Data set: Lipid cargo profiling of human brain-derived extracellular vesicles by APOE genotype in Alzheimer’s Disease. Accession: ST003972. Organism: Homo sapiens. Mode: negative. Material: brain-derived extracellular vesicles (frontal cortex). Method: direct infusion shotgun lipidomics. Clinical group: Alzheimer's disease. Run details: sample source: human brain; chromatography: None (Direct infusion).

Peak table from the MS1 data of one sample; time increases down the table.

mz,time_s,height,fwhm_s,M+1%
808.527,208,7.6e4,10,-
880.499,208,7.4e4,7,-
626.952,208,6.9e4,8,-
813.584,208,6.9e4,7,-
949.530,208,6.5e4,4,-
592.362,208,6.4e4,5,-
881.520,208,6.4e4,9,-
784.508,208,6.0e4,7,-
723.497,208,5.8e4,7,-
846.622,208,5.7e4,24,-
902.936,208,5.5e4,24,-
971.944,208,5.5e4,8,-
709.442,208,5.3e4,2,-
954.844,208,4.8e4,10,-
565.333,209,6.8e4,14,-
659.539,209,5.2e4,5,-
822.540,209,3.0e4,4,-
901.547,210,6.5e4,5,-
835.647,210,5.1e4,10,-
659.947,210,1.9e5,2,-
852.577,210,1.8e5,6,-
807.552,210,1.5e5,14,-
727.004,210,1.5e5,2,105
725.997,210,1.4e5,4,-
636.352,210,1.2e5,4,-
804.539,210,1.1e5,9,-
727.529,210,9.8e4,5,-
567.446,210,8.7e4,6,-
773.553,210,8.6e4,3,-
651.389,210,8.5e4,12,-
910.940,210,8.1e4,25,-
694.475,210,7.7e4,6,-
851.565,210,7.5e4,7,-
898.509,210,7.5e4,10,-
860.657,210,7.0e4,3,-
570.879,210,6.8e4,7,-
782.568,210,6.6e4,20,-
856.536,210,6.5e4,7,-
695.415,210,6.2e4,11,-
937.942,210,6.0e4,6,-
814.598,210,5.8e4,4,-
830.630,210,5.7e4,5,-
768.958,210,5.7e4,18,-
811.569,210,5.6e4,9,-
694.957,210,5.3e4,8,-
886.943,210,4.7e4,3,-
682.575,210,4.6e4,6,-
984.827,211,3.9e4,9,-
554.954,211,3.2e4,9,-
796.561,212,1.7e5,6,-
767.543,212,1.0e5,4,-
627.532,212,5.8e4,15,-
944.805,212,5.3e4,5,-
726.482,212,5.3e4,21,-
700.602,212,5.2e4,10,-
720.940,212,4.0e4,10,-
769.519,212,3.5e4,3,-
571.497,212,7.6e4,4,-
614.529,212,5.0e4,18,-
847.663,216,9.7e4,6,-
858.929,216,5.9e4,16,-
587.319,216,5.5e4,3,-
860.657,216,4.6e4,4,-
827.493,216,4.3e4,5,-
890.687,216,7.5e4,14,-
850.667,216,6.6e4,8,-
764.537,216,5.7e4,5,-
949.530,216,4.5e4,7,-
728.524,217,8.2e4,9,-
954.928,217,5.4e4,27,-
823.532,217,4.8e4,3,-
776.438,217,4.8e4,7,-
878.631,217,4.7e4,4,-
699.608,217,3.0e4,5,-
587.501,217,2.0e5,29,-
659.551,217,1.7e5,17,-
816.533,217,1.7e5,8,-
596.357,217,1.0e5,7,-
794.568,217,9.6e4,5,-
756.519,217,7.1e4,7,-
840.534,217,6.9e4,8,-
796.515,217,6.8e4,10,-
556.305,217,6.7e4,18,-
739.509,217,6.6e4,24,-
695.415,217,5.9e4,7,-
808.527,217,5.9e4,6,-
632.492,217,5.7e4,30,-
835.647,217,5.6e4,5,-
669.579,217,5.6e4,6,-
755.580,217,5.1e4,4,-
818.489,217,5.1e4,2,-
746.509,217,5.0e4,6,-
868.608,217,5.0e4,5,-
793.558,217,4.9e4,25,-
661.547,217,4.8e4,6,-
769.572,217,4.5e4,9,-
806.532,218,8.3e4,7,-
681.524,218,6.4e4,21,-
851.659,218,5.3e4,9,-
784.508,218,4.9e4,14,-
740.539,218,4.6e4,7,-
769.518,218,4.3e4,5,-
592.363,218,3.6e4,5,-
822.528,218,7.6e4,6,-
811.568,218,6.8e4,6,-
854.936,218,5.4e4,26,-
772.522,219,8.0e4,6,-
625.945,219,7.6e4,15,-
898.510,219,7.3e4,6,-
813.585,219,7.2e4,6,-
851.564,219,7.2e4,9,-
822.538,219,6.7e4,5,-
599.321,219,6.5e4,6,-
919.676,219,6.3e4,6,-
931.638,219,6.1e4,7,-
845.537,219,5.8e4,18,-
788.583,219,5.7e4,13,-
801.566,219,5.1e4,6,-
694.957,219,5.0e4,17,-
971.945,219,4.4e4,4,-
724.989,220,4.9e4,8,-
821.518,220,4.5e4,6,-
984.828,220,3.4e4,4,-
820.951,220,3.3e4,3,-
886.943,221,3.2e4,2,-
725.477,222,1.2e5,23,-
777.566,222,1.2e5,3,-
800.510,222,8.6e4,9,-
914.585,222,8.5e4,18,-
814.525,222,6.3e4,39,-
879.671,222,6.0e4,10,-
705.436,222,5.3e4,26,-
818.489,222,4.8e4,3,-
850.525,222,4.6e4,5,-
758.935,222,4.4e4,3,-
725.997,223,8.7e4,8,-
713.997,223,6.1e4,10,-
902.936,223,5.5e4,15,-
911.565,223,5.3e4,13,-
752.501,223,5.3e4,17,-
870.515,223,5.0e4,5,-
859.628,223,5.0e4,27,-
881.520,223,5.0e4,5,-
812.509,223,4.9e4,9,-
602.530,223,4.5e4,4,-
712.989,223,7.6e4,8,-
594.342,223,4.6e4,6,-
783.537,223,4.0e4,4,-
909.932,226,4.1e4,5,-
843.632,227,4.4e4,6,-
619.918,227,3.8e4,4,-
872.676,227,2.1e5,5,-
848.654,227,1.6e5,4,-
942.810,227,1.5e5,3,-
796.562,227,1.5e5,12,-
797.567,227,1.3e5,15,-
658.573,227,7.5e4,7,-
986.938,227,5.5e4,28,-
954.928,227,5.4e4,14,-
769.572,227,5.3e4,4,-
765.525,227,5.3e4,3,-
661.547,227,5.2e4,8,-
700.602,227,5.1e4,8,-
781.537,227,4.9e4,6,-
901.546,227,4.7e4,3,-
754.517,227,3.9e4,6,-
874.674,227,3.5e4,3,-
902.841,227,3.5e4,13,-
698.624,228,6.4e4,3,-
832.608,228,5.2e4,5,-
797.534,228,4.5e4,6,-
644.558,228,4.1e4,5,-
714.502,230,4.5e4,3,-
808.932,230,6.3e4,7,-
823.532,231,5.2e4,6,-
627.532,231,5.3e4,17,-
931.638,232,6.2e4,2,-
724.487,232,5.2e4,8,-
847.628,232,4.1e4,7,-
881.520,232,4.8e4,5,-
814.596,232,4.7e4,4,-
890.670,232,4.3e4,5,-
937.942,233,6.3e4,7,-
874.674,233,4.8e4,3,-
846.504,233,4.6e4,5,-
784.509,233,4.6e4,5,-
868.607,233,4.5e4,9,-
644.558,233,4.3e4,3,-
602.530,233,4.1e4,5,-
827.493,233,4.8e4,5,-
698.623,233,4.7e4,5,-
632.492,233,4.7e4,5,-
720.940,234,3.9e4,14,-
830.629,235,5.8e4,8,-
705.435,235,5.5e4,7,-
619.417,236,5.7e4,10,-
910.940,236,5.3e4,3,-
858.929,236,5.2e4,5,-
769.572,236,5.1e4,4,-
854.935,236,5.0e4,6,-
975.923,237,6.4e4,15,-
799.565,237,5.9e4,5,-
850.666,237,5.9e4,3,-
768.958,237,5.6e4,7,-
838.596,237,5.3e4,8,-
891.688,237,5.1e4,5,-
822.634,237,4.5e4,4,-
845.567,238,7.0e4,5,-
650.368,238,4.1e4,3,-
765.525,238,4.0e4,5,-
